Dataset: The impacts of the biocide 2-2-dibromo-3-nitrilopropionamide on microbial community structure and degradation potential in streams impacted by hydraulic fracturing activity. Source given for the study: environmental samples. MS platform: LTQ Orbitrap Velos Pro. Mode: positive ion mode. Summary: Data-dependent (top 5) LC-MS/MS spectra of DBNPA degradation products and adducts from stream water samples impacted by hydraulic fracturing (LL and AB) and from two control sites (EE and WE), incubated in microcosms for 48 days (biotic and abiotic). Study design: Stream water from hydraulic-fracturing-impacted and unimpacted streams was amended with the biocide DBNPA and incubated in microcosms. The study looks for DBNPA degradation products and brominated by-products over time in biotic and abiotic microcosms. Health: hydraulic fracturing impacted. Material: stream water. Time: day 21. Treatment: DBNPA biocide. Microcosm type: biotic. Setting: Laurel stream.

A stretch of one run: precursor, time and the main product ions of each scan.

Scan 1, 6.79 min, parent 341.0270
m/z,intensity
323.0185,100.0
324.9862,11.7
322.0345,11.6
242.9939,4.9
322.0060,3.7

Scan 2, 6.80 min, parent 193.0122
m/z,intensity
176.0454,100.0
150.0662,33.7
166.0611,21.0
165.0771,15.1
165.0182,8.7
178.9114,3.1
150.0301,2.5
133.0396,2.4
151.9067,2.3

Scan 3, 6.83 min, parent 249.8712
m/z,intensity
249.8728,100.0
232.8696,92.9
223.0388,84.9
179.0491,74.8
175.0025,53.0
231.8621,50.6
231.8720,38.6
151.0541,28.6
195.0440,17.5
167.0490,16.1
139.0541,13.8
207.0440,7.8
232.0392,5.4
233.0362,4.9
240.9472,4.9
153.0697,4.8
119.9509,3.9
222.9362,3.6
240.8674,3.4
215.0250,2.9
80.9713,2.1

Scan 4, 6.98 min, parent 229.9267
m/z,intensity
108.0443,100.0
187.0249,75.4
109.0760,37.6
212.9794,18.5
151.0389,18.5
172.9142,16.5
221.0672,16.4
119.9508,14.3
109.0476,14.2
170.9347,12.2
188.0092,11.5
163.9082,11.3
212.9654,8.8
213.0035,6.5
200.8840,5.8
120.0233,5.0
183.9566,4.2
80.9711,4.1
162.9339,4.0
209.8877,3.8
136.9312,3.6
212.0816,3.6
180.9448,3.5
185.9211,3.5
213.0668,3.5
210.9457,3.2
196.9388,3.2
110.1429,3.0

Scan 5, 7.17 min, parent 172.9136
m/z,intensity
155.0703,100.0
172.9144,52.2
111.0440,25.7
119.9508,7.2
154.9038,5.5
154.8646,3.7
145.1010,3.7
131.0855,3.6
83.0490,3.5
131.9504,3.2
120.0236,2.7

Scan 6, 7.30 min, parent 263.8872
m/z,intensity
245.8779,100.0
263.8886,37.8
203.8566,18.5
251.9049,18.2
119.9509,16.0
240.8739,11.3
242.9002,10.2
184.9646,7.4
246.0966,7.0
236.8339,6.7
192.9935,6.4
219.9589,6.1
222.8633,6.1
244.8701,5.7
180.9700,5.6
249.9079,5.6
181.9502,5.2
164.9855,5.2
120.0237,4.9
222.8838,4.9
246.8180,4.8
254.8452,4.4
245.8400,4.3
250.9598,4.3
204.0865,3.9
240.9637,3.9
246.9665,3.4
80.9714,3.3

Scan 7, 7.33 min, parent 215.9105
m/z,intensity
197.9009,100.0
215.9115,49.7
188.0705,22.2
203.9246,19.8
119.9507,16.3
200.0941,13.6
212.9307,12.5
120.0237,8.2
200.9555,7.3
198.0554,6.9
194.9200,6.8
121.0283,6.3
198.8863,5.5
197.1334,4.1
164.1113,4.0
136.0630,3.9
149.1244,3.8
88.9422,3.7
152.9605,3.7
89.9133,3.6
66.0955,3.2
162.9419,3.1

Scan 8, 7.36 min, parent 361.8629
m/z,intensity
338.8049,100.0
348.8005,37.1
320.7944,35.7
315.8364,14.0
119.9507,9.8
343.8833,8.9
321.8028,8.7
328.8545,6.1
316.0157,5.9
249.8725,4.2
320.8401,3.6
343.8106,3.5
120.0233,3.3
333.8461,3.3
282.9680,3.0
137.9725,2.6
290.0482,2.5
262.0462,2.2
225.9349,2.1
263.9578,2.0
193.2467,2.0

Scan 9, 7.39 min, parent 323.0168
m/z,intensity
323.0186,100.0
295.0237,73.4
251.0339,55.7
304.0241,53.1
305.0276,10.7
223.0390,6.2
267.0291,1.7
175.0024,1.6

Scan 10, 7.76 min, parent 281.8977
m/z,intensity
265.0202,100.0
235.9284,68.8
253.9387,38.3
214.9280,24.7
264.9073,19.9
266.0197,16.7
164.9486,11.9
162.9505,10.0
199.9436,9.9
136.9314,8.8
236.9362,7.3
272.8871,7.0
272.8770,6.8
200.9420,6.7
120.0235,6.2
163.9406,6.2
250.8726,5.7
137.9724,5.4
187.9529,4.5
119.9510,4.5
161.9427,4.3
199.9290,4.0
210.8975,3.8
239.8992,2.8
132.9397,2.7
240.9243,2.6
232.9833,2.5
240.8588,2.5

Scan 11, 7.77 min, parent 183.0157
m/z,intensity
105.0336,100.0
137.9644,28.0
138.9722,22.2
164.9042,21.0
165.9323,19.2
155.9749,5.3
156.9828,4.1
151.9720,2.5
152.9710,2.4
142.9667,2.4
141.9674,2.2
119.9510,2.2
165.9118,2.1

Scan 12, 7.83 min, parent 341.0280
m/z,intensity
323.0192,100.0
324.9868,22.3
322.0351,13.6
242.9943,5.0
322.0063,3.5
251.9232,3.4
250.8806,2.6
256.8739,2.5
137.9726,2.4
338.9112,2.3
296.8118,2.1

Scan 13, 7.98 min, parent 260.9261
m/z,intensity
181.9512,100.0
179.9532,90.6
217.8637,85.3
189.8779,61.0
232.8839,26.4
243.8431,23.3
219.8775,17.8
242.8884,15.4
162.9902,12.1
240.9259,10.9
216.8892,7.7
205.8745,5.9
233.9280,5.4
137.9725,5.2
258.9367,5.1
233.8699,4.8
148.8517,4.2
98.9841,3.8
207.8890,3.7
251.8813,3.5
125.9647,3.3
200.8369,3.2
149.8755,3.2
200.8669,3.1
119.9510,3.0
142.9710,2.8
162.9507,2.5
252.0126,2.3

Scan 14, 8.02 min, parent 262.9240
m/z,intensity
181.9512,100.0
190.9292,73.5
181.9239,56.0
219.8617,46.5
207.8695,36.5
234.8806,20.1
199.9345,13.4
244.8701,13.3
245.8407,12.5
221.8759,10.7
202.8628,8.1
201.8588,8.0
245.8782,7.2
253.9088,6.2
244.8859,6.1
191.9147,3.7
186.9221,3.2
119.9509,2.5
137.9723,2.3

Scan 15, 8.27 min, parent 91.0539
m/z,intensity
78.9990,100.0
88.0043,74.1
79.9966,46.7
83.9965,44.6
89.0023,40.2
67.0796,35.5
62.0707,31.0
81.9795,29.5
73.0725,28.9
60.9492,25.2

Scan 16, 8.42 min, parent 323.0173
m/z,intensity
323.0191,100.0
295.0241,87.2
251.0343,65.4
304.0245,62.7
305.0280,13.1
223.0393,7.7
267.0291,2.2
175.0027,1.8

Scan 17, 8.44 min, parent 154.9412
m/z,intensity
92.9666,100.0
108.9615,35.2
127.0756,32.3
137.9725,23.5
119.9511,22.7
137.0963,21.4
112.9996,20.3
137.0601,17.9
111.0440,17.7
109.0647,16.9
109.1012,15.9
110.9772,14.7
111.9994,13.6
122.0051,12.3
126.9718,10.5
83.0494,9.0
97.9453,8.2
111.0804,8.2
113.9406,8.1
72.0218,8.0
83.9299,7.7
85.9453,7.0
120.0252,6.7
96.8841,5.9
60.9786,5.9
71.0048,5.8
52.0287,5.8
79.9766,5.3

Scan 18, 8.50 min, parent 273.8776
m/z,intensity
200.9137,100.0
191.9083,89.1
190.9091,30.6
201.9128,28.7
199.9144,26.5
209.9191,24.2
192.9074,20.3
164.9483,19.6
162.9503,14.7
210.9182,7.7
165.0409,7.3
208.9197,5.5
193.9303,4.9
191.9409,2.6
121.9425,2.3
250.8808,2.1

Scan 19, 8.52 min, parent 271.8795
m/z,intensity
199.9145,100.0
190.9092,97.0
189.9103,55.2
198.9156,54.6
208.9199,18.7
162.9504,11.8
207.9209,8.9
165.0410,8.1
163.9406,4.2
164.9484,4.2
190.9411,3.6
83.0240,3.5
242.9519,2.5
262.9571,2.4

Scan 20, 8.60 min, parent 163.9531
m/z,intensity
119.9444,100.0
120.9478,85.9
120.9414,12.2
121.9192,5.2
141.9919,4.2
131.8519,4.0
161.8306,3.8
108.9596,3.6
144.9456,3.5
91.1085,3.5
59.0877,3.5
80.0829,3.3
69.9074,3.3
66.0717,3.0

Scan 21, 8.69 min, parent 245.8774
m/z,intensity
245.8784,100.0
227.8678,55.2
174.8721,9.2
119.9511,5.3
137.9723,4.7
165.9122,4.3
163.9688,3.6
172.9745,3.5
218.0090,3.1
173.9261,2.2
164.9671,2.0
202.9220,1.8
80.9712,1.8
201.8592,1.6
222.9303,1.6
164.9483,1.6
162.9512,1.4
218.8638,1.3
66.0167,1.3
236.1311,1.2
173.9992,1.2
120.9856,1.2
194.7985,1.1
218.1360,1.1

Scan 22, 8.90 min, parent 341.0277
m/z,intensity
323.0191,100.0
324.9868,24.2
322.0350,12.2
251.9232,3.9
322.0071,2.7
242.9943,2.6
299.7950,2.2

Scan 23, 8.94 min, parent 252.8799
m/z,intensity
252.8810,100.0
234.8703,52.4
234.9119,18.0
224.0429,9.3
180.9225,7.9
180.0527,5.3
137.9725,5.0
175.0028,4.7
119.9512,4.6
196.0972,4.5
234.8271,4.0
229.9267,3.6
250.8800,3.0
235.8943,2.7
120.0238,2.7
224.9249,2.5
206.9387,2.5
240.8751,2.3
234.9724,2.3
234.9460,2.3
233.8706,2.2
152.0571,1.8
243.0660,1.8
235.1564,1.8
211.9173,1.7
161.9423,1.5
67.9484,1.4
162.8782,1.4

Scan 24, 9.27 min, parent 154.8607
m/z,intensity
92.9666,100.0
108.9616,45.7
127.0756,25.8
137.9727,25.6
111.0442,22.1
137.0961,19.7
110.9773,19.4
119.9511,18.6
137.0600,17.5
109.1012,16.4
111.9994,16.4
126.9722,16.2
112.9997,13.4
121.0045,13.0
109.0648,11.7
83.0492,8.6
113.9401,7.4
83.9297,7.3
84.9376,7.2
94.9459,6.4
122.0048,5.9
127.9632,5.1
94.1089,4.8
90.9165,4.7
92.8901,4.7
99.1322,4.7
145.9969,4.4
81.0934,4.3

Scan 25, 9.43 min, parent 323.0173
m/z,intensity
323.0191,100.0
295.0242,54.1
251.0343,42.6
304.0246,32.6
305.0281,7.6
223.0394,5.0
267.0292,1.2

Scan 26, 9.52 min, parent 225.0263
m/z,intensity
151.9737,100.0
152.9727,98.4
143.9674,87.2
142.9685,80.6
105.0335,58.3
147.0441,49.7
181.9193,38.9
206.9159,38.6
211.0093,29.0
140.9769,25.1
191.9279,23.8
199.9299,22.1
164.9482,22.0
119.9510,21.2
209.0394,17.8
220.0149,16.9
206.9746,16.5
182.9227,16.2
98.9842,15.6
161.9781,14.9
158.9873,13.0
202.0042,12.7
181.9068,10.5
127.0503,9.8
137.9722,9.8
160.9794,9.4
207.8986,8.9
158.9098,8.0

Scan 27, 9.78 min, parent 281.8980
m/z,intensity
265.0201,100.0
235.9282,64.7
253.9387,42.3
214.9279,23.0
266.0197,21.9
264.9074,20.5
119.9512,10.1
254.9318,4.7
266.9993,4.4
162.9506,4.4
264.0191,4.3
263.8214,4.2
187.9525,3.7
248.9880,3.5
238.0161,3.2
137.9721,3.1
106.0377,2.5
237.0578,2.4
200.9410,2.4
80.0660,2.2
110.0015,2.1

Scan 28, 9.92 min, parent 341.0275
m/z,intensity
323.0191,100.0
324.9868,21.1
322.0351,13.4
322.0063,3.0
242.9944,2.8
242.9228,2.0

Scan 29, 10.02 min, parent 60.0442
m/z,intensity
51.8286,100.0
54.9355,90.9
56.5674,89.9
51.6873,89.2
50.6127,83.4

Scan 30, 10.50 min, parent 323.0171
m/z,intensity
323.0189,100.0
295.0239,69.1
251.0341,52.1
304.0244,48.8
305.0278,10.0
223.0393,5.7
175.0025,1.6
267.0291,1.5

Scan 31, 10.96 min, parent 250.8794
m/z,intensity
250.8806,100.0
232.8700,66.6
231.8623,23.1
223.0391,19.4
179.0494,15.9
175.0027,11.7
151.0544,5.6
195.0444,3.5
139.0544,3.3
167.0494,3.1
119.9511,2.8
223.9405,2.6
232.9141,2.5
233.0363,2.3
169.9303,1.7
207.0436,1.5
232.0401,1.4

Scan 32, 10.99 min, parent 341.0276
m/z,intensity
323.0190,100.0
324.9867,14.6
322.0349,10.4
119.9509,2.8
322.0059,2.1

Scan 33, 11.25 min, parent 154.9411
m/z,intensity
92.9665,100.0
108.9614,48.5
127.0755,21.9
119.9508,20.6
126.9720,17.4
110.9770,16.9
137.0961,15.5
111.0440,15.3
94.9459,11.7
109.0649,11.6
83.9296,11.3
113.9400,9.3
137.0600,8.4
109.1009,6.3
120.0238,5.8
111.9990,5.8
122.0047,5.5
119.9749,5.3
112.9993,5.2
95.0854,4.9
136.9638,4.5
127.0081,4.4
95.1070,4.1
133.8334,4.1
90.8644,3.9
58.9610,3.9
121.1646,3.8
122.8311,3.8

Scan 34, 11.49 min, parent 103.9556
m/z,intensity
85.9454,100.0
53.9130,6.2
59.9469,5.9
95.9618,5.6

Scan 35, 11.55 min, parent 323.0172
m/z,intensity
323.0191,100.0
295.0241,56.6
251.0343,43.4
304.0245,40.1
305.0280,8.0
223.0394,5.1
267.0293,1.4
175.0027,1.4

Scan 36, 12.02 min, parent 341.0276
m/z,intensity
323.0187,100.0
324.9863,22.1
322.0345,11.6
119.9509,2.8
322.0067,2.6

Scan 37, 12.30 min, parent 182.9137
m/z,intensity
105.0334,100.0
137.9642,22.6
164.9039,14.4
138.9720,13.7
182.9145,12.0
155.9746,5.2
165.9321,4.3
156.9825,3.2

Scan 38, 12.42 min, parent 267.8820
m/z,intensity
250.9678,100.0
175.0024,59.1
188.9420,50.2
221.9727,27.1
251.9674,24.1
119.9508,23.3
222.0337,14.4
244.8740,13.0
136.0616,12.4
187.9341,11.7
226.8645,10.4
195.0447,10.2
240.0653,9.8
239.9829,9.1
196.0749,8.6
240.9677,8.6
223.9521,8.5
250.8797,7.2
225.9432,6.1
224.9482,5.2
193.9772,5.1
249.8709,4.9
171.1967,4.2
239.1818,4.1
84.0371,3.8
65.0974,3.8
75.9401,3.8
81.8997,3.7

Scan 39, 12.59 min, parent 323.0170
m/z,intensity
323.0189,100.0
295.0239,68.5
251.0341,51.5
304.0244,50.4
305.0278,10.4
223.0392,5.9
267.0290,1.9
175.0026,1.5

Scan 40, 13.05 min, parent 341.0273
m/z,intensity
323.0189,100.0
324.9865,17.6
322.0348,10.7
322.0064,2.5

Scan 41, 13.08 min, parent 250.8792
m/z,intensity
250.8805,100.0
232.8699,64.2
231.8621,20.4
223.0390,19.3
179.0492,17.3
175.0026,14.4
151.0543,7.2
167.0493,4.3
223.9407,4.0
195.0443,3.5
139.0543,3.5
233.0360,2.5
207.0441,2.1
153.0699,2.0
119.9509,2.0
169.9302,1.5

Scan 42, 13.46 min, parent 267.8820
m/z,intensity
250.9678,100.0
175.0027,62.2
188.9423,51.4
251.9672,39.7
119.9511,31.1
221.9731,19.3
195.0444,18.7
244.8747,18.5
222.0341,17.9
136.0616,12.9
239.9857,12.9
120.0237,11.9
250.8806,11.5
226.8649,10.5
239.0345,10.5
240.0651,10.3
225.9445,9.4
187.9341,8.9
196.0751,8.4
162.0315,7.7
223.9541,6.5
250.0712,6.3
70.9462,6.2
159.0990,5.8
124.9464,5.8
129.9122,5.8
194.0542,5.7
240.8691,5.5

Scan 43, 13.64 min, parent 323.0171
m/z,intensity
323.0190,100.0
295.0240,71.1
251.0342,54.6
304.0244,52.4
305.0279,10.7
223.0393,6.1
267.0292,1.7
175.0026,1.7

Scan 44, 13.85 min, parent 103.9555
m/z,intensity
85.9454,100.0
101.5563,20.7
84.5145,6.6
58.9969,6.3
86.5691,6.3
55.4487,5.7
95.3302,5.7
90.4140,5.6
77.1030,5.5
51.4645,5.2

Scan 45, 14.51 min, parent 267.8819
m/z,intensity
250.9678,100.0
175.0027,53.1
188.9420,44.0
119.9509,22.1
251.9676,20.3
240.0648,16.9
195.0440,15.6
222.0338,14.4
225.9440,11.8
136.0620,11.4
221.9730,9.9
244.8748,9.2
223.9540,8.8
259.0540,8.3
226.8639,7.7
120.0237,7.6
187.9766,6.2
226.8752,5.8
250.8803,5.4
249.9442,5.3
226.0453,5.2
249.8347,5.2
196.0742,4.9
224.9491,4.9
119.9753,4.8
69.9195,3.7
234.2026,3.7
244.7437,3.7

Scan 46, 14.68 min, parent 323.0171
m/z,intensity
295.0238,100.0
323.0188,96.0
251.0340,73.0
304.0243,71.3
305.0277,16.5
223.0391,8.0
267.0290,2.3
175.0025,2.1

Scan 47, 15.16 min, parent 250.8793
m/z,intensity
250.8806,100.0
232.8700,67.4
223.0392,25.8
231.8622,22.8
179.0493,20.7
175.0027,16.9
151.0543,8.0
195.0443,5.6
139.0543,5.0
223.9406,4.5
167.0493,4.3
119.9510,2.6
233.0361,2.5
169.9300,2.5
153.0699,2.3
207.0442,1.7

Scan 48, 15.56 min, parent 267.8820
m/z,intensity
250.9680,100.0
175.0027,62.8
188.9423,60.4
251.9674,29.0
119.9510,28.5
195.0442,28.0
222.0340,23.0
136.0618,18.4
240.0655,17.9
244.8751,16.3
187.9349,13.0
221.9727,12.5
120.0236,10.7
239.0333,7.5
250.0291,7.2
102.9485,6.1
93.0448,5.9
224.1219,5.7
238.0448,5.7
243.2916,5.5
156.8934,5.5
177.9649,5.5
109.9716,5.5
208.2663,5.4
226.8705,5.2
66.0352,5.1
117.0660,5.0
73.0673,5.0

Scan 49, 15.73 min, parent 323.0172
m/z,intensity
323.0189,100.0
295.0239,99.1
251.0341,76.7
304.0244,75.5
305.0278,17.5
223.0392,8.9
175.0026,2.2
267.0291,2.1

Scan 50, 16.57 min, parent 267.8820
m/z,intensity
250.9678,100.0
175.0027,74.2
188.9419,48.6
222.0342,27.6
119.9510,25.1
251.9674,23.0
240.0656,22.4
136.0617,21.0
223.9534,16.4
239.0338,13.5
195.0440,11.4
196.0764,9.7
187.9349,9.5
226.8727,9.0
225.9432,8.9
244.8749,7.4
225.1584,7.1
152.9003,7.0
155.8820,6.8
187.9762,6.7
74.9708,6.7
214.1568,6.7
133.1137,6.6
182.1162,6.6
162.0311,6.3
172.0234,6.1
137.1254,6.0
118.0710,6.0

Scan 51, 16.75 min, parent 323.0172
m/z,intensity
323.0190,100.0
295.0240,88.3
251.0342,69.1
304.0244,68.6
305.0279,14.1
223.0393,7.2
267.0293,2.4
175.0025,2.3
